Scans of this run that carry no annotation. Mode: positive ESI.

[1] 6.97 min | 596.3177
87.122:7
133.084:8
141.850:7
205.121:7
247.143:6
264.164:8
311.255:100
312.256:34
452.816:7
461.189:7

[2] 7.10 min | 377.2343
148.121:5
190.150:5
223.095:5
223.187:5
262.169:6
311.252:16
321.190:5
337.180:6
375.249:9
377.230:100

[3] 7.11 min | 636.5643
158.969:5
311.254:24
312.256:5
336.963:5
348.286:100
349.171:6
349.287:24
350.286:7
461.980:5
540.856:5

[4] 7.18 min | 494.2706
288.923:5
326.279:3
456.513:2
459.298:2
462.234:2
473.232:2
486.122:2
490.974:2
491.760:2
494.268:100

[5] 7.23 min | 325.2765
121.105:6
163.120:6
184.167:6
294.279:91
295.281:33
305.210:5
323.147:6
323.217:8
323.255:10
325.273:100

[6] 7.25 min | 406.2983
177.112:8
251.152:8
265.197:7
277.204:8
311.258:12
323.232:8
343.738:7
360.890:7
387.253:12
406.294:100

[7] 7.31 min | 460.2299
140.073:9
155.026:55
157.021:11
158.030:11
275.050:6
364.225:6
413.943:9
423.268:8
455.157:6
460.225:100

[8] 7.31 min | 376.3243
107.965:4
193.074:4
220.133:5
232.798:5
243.106:6
280.070:5
287.146:4
315.123:4
374.221:5
376.320:100

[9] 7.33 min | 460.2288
155.026:100
156.025:27
157.021:27
161.097:23
197.183:26
279.191:23
296.047:33
352.996:32
415.219:23
457.354:40

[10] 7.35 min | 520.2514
164.070:1
167.999:1
220.176:1
363.193:1
520.246:100

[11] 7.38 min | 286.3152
107.967:39
113.063:35
197.130:44
224.217:36
239.086:35
243.126:38
248.977:42
281.150:38
284.294:56
284.332:100

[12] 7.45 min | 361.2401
158.964:14
226.948:18
234.158:27
235.131:100
263.158:17
274.190:67
275.194:14
315.193:41
316.192:14
343.222:17

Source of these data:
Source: Cyanobacteria
Mass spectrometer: maXis
Preparation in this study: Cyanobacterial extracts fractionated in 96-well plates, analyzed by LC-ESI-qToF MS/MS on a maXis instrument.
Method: LC-ESI-qToF MS/MS, maXis
Dataset: Cyanobacteria
MassIVE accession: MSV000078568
